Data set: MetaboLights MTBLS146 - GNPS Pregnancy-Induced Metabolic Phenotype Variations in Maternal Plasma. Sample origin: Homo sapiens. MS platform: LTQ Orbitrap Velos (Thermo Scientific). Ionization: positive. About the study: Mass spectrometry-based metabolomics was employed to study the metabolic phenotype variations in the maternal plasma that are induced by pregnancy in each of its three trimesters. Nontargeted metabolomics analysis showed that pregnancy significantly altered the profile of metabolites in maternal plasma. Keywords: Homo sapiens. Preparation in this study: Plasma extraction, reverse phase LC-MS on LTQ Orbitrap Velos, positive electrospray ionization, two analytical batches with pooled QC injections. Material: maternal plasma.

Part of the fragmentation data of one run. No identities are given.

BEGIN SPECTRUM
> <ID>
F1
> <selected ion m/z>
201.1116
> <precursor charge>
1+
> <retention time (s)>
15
#mz	Relative intensity
101.0854	48
111.0660	305
129.0782	1000
147.0677	60
169.0213	265
173.0665	64
183.0840	970
END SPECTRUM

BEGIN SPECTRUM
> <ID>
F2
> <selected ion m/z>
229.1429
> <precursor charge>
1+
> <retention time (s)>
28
#mz	Relative intensity
111.1190	79
129.1031	378
141.1325	43
147.1357	455
193.1735	137
211.1844	1000
END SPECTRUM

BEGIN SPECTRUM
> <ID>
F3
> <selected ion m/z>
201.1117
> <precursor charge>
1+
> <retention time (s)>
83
#mz	Relative intensity
111.0783	300
129.0724	990
147.0424	77
169.0119	169
173.0439	46
183.0826	1000
END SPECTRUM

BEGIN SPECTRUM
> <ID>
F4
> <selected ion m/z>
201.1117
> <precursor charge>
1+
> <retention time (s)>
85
#mz	Relative intensity
111.0580	307
129.0535	1000
147.0788	74
168.9850	171
183.0806	931
END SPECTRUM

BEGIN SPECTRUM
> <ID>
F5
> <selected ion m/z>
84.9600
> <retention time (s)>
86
#mz	Relative intensity
55.0060	313
55.9395	812
73.0999	361
76.0887	1000
END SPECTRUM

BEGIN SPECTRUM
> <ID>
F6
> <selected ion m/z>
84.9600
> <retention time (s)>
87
#mz	Relative intensity
55.1548	70
57.0499	1000
67.1356	486
71.0876	128
END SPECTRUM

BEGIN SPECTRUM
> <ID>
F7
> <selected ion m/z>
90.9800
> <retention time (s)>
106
#mz	Relative intensity
59.0266	52
62.0284	176
71.1088	267
73.0668	1000
END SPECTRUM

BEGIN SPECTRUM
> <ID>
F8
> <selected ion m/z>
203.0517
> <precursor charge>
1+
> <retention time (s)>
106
#mz	Relative intensity
81.0948	84
82.9979	216
143.0240	1000
185.0289	168
END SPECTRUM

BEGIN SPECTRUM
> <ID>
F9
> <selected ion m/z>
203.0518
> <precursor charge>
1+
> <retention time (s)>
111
#mz	Relative intensity
113.1396	105
143.0287	1000
150.0146	63
159.1758	115
160.1357	72
185.0677	144
END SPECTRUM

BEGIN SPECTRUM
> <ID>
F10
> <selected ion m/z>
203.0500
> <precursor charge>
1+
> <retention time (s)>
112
#mz	Relative intensity
143.0634	1000
159.1700	148
174.9209	49
185.0705	422
END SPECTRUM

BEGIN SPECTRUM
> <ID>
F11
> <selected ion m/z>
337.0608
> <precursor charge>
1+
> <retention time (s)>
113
#mz	Relative intensity
132.0776	80
138.1487	75
146.0797	46
175.0863	240
178.0619	43
203.1230	1000
204.0439	727
217.1129	644
221.1269	119
233.0997	212
247.1129	965
275.1633	60
279.1665	624
291.1435	143
293.1587	114
END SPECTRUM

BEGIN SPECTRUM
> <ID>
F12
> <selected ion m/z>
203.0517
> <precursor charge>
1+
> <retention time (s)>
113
#mz	Relative intensity
83.0686	102
113.1183	94
116.1040	55
143.0877	1000
158.0869	65
159.1843	57
160.0981	120
161.1918	75
185.0048	261
END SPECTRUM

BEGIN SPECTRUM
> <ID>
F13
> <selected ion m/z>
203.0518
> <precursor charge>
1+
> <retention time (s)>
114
#mz	Relative intensity
83.0204	65
113.0984	139
121.1152	43
143.1117	1000
146.1375	67
158.1810	49
175.2027	290
185.0229	560
END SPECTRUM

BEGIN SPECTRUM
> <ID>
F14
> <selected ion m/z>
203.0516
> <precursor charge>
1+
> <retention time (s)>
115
#mz	Relative intensity
88.0879	369
111.8835	44
116.0913	639
133.1641	168
143.1050	298
158.1364	1000
172.1396	394
175.0361	44
185.0441	326
END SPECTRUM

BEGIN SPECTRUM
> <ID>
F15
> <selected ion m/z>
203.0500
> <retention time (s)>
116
#mz	Relative intensity
88.1150	502
116.1028	700
133.1505	367
143.0768	139
158.1494	815
172.1325	1000
185.1140	96
186.1693	46
END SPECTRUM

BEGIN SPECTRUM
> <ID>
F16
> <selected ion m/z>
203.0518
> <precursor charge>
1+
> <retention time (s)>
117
#mz	Relative intensity
100.0968	125
115.0866	224
116.1071	459
125.1169	43
126.1672	46
133.1682	338
143.1169	128
158.0699	473
172.1096	1000
185.0565	149
END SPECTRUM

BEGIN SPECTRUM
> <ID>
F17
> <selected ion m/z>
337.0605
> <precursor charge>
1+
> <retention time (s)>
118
#mz	Relative intensity
132.0395	85
138.0730	69
146.0381	46
175.0552	242
177.9987	56
203.0742	1000
204.0149	729
217.0909	662
221.0831	107
233.1020	213
247.0905	936
275.1344	63
279.1451	635
291.1253	133
293.1492	111
END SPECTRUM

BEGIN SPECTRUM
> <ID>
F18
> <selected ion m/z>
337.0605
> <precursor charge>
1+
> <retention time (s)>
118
#mz	Relative intensity
132.0436	74
138.0622	75
146.0641	44
175.0885	208
178.0565	42
203.1133	1000
204.0370	715
217.0994	625
221.1190	100
233.0949	185
247.1383	931
275.1875	60
279.1349	598
291.1415	127
293.1606	103
END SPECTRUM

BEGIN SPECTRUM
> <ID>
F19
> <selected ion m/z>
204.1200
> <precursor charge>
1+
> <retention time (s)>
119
#mz	Relative intensity
60.0844	131
85.0606	1000
144.1223	62
145.0412	812
END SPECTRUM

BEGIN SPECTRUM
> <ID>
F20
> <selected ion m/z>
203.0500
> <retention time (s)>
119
#mz	Relative intensity
88.0953	322
100.1256	385
116.1095	487
131.1626	61
133.1429	375
143.0424	595
157.1293	47
158.1195	754
159.0073	45
160.1693	75
171.1690	41
172.1435	1000
172.9801	69
175.2037	105
185.1299	611
186.1455	124
END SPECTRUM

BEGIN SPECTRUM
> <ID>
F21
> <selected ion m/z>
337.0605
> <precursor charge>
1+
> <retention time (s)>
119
#mz	Relative intensity
132.0403	73
138.0889	80
145.9763	43
175.0505	229
177.9833	47
203.0754	1000
204.0050	732
217.0844	634
221.0608	123
233.1130	202
247.1006	981
275.1393	60
279.1292	625
291.1035	163
293.1592	118
END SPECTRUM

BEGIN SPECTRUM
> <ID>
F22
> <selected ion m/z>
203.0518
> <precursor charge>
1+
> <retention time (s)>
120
#mz	Relative intensity
83.0091	46
115.1541	147
126.1086	212
133.1296	327
143.0405	693
157.9625	452
159.1102	76
172.0656	1000
175.0699	50
185.0701	291
186.1461	45
END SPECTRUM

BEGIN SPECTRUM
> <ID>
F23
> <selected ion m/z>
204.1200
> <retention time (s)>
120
#mz	Relative intensity
60.0823	122
85.0373	1000
145.0545	805
END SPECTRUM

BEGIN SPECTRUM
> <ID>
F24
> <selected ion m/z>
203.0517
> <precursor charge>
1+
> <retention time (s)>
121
#mz	Relative intensity
83.0924	194
133.1759	584
134.9784	73
143.1684	1000
166.0902	53
167.2016	128
175.1941	43
185.1487	705
186.2123	116
END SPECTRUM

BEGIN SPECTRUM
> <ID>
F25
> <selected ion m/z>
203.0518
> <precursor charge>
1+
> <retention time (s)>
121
#mz	Relative intensity
70.0868	166
125.0698	54
133.1634	142
143.0052	863
155.1760	67
157.1694	56
158.1378	419
159.1749	82
171.0765	109
172.2098	1000
175.0433	69
185.1461	826
186.1579	193
END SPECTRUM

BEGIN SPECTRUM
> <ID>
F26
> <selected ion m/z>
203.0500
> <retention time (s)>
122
#mz	Relative intensity
70.0802	126
80.9567	61
83.0678	121
100.1194	183
113.1237	140
114.0645	165
120.9936	91
125.0733	55
129.9808	55
143.0949	1000
150.0315	116
157.0818	62
158.1299	405
167.1346	126
172.1100	526
173.0800	44
175.0233	91
185.0893	961
END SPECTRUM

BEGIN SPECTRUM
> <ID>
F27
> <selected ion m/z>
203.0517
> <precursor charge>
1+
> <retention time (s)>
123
#mz	Relative intensity
80.9983	51
88.0225	217
116.1438	513
127.1287	60
132.0829	51
133.1461	699
143.0087	942
145.1124	43
155.1459	51
157.0255	43
158.0464	431
159.1195	57
172.1680	1000
175.0516	87
176.0129	71
185.0970	575
END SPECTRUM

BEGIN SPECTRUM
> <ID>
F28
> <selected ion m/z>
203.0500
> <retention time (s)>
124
#mz	Relative intensity
83.0202	41
116.1278	362
126.1071	51
133.1637	188
134.1221	47
143.0966	672
171.0667	57
172.0605	1000
184.9855	366
END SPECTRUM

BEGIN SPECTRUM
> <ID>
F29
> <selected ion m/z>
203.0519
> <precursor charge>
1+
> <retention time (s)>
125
#mz	Relative intensity
72.1022	52
82.9804	48
115.1463	404
116.1547	427
126.1207	287
157.1224	249
158.1180	746
160.1928	47
172.1484	1000
172.8666	183
175.1573	209
179.1469	132
185.1243	774
186.1935	201
END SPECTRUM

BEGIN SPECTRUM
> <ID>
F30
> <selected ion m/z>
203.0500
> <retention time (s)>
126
#mz	Relative intensity
100.1161	261
112.9902	60
115.1418	226
116.1107	340
125.0874	174
133.1447	54
142.9638	929
146.1708	43
158.1912	774
159.0683	69
160.1482	95
171.1212	42
172.1039	1000
175.1976	99
185.1459	392
END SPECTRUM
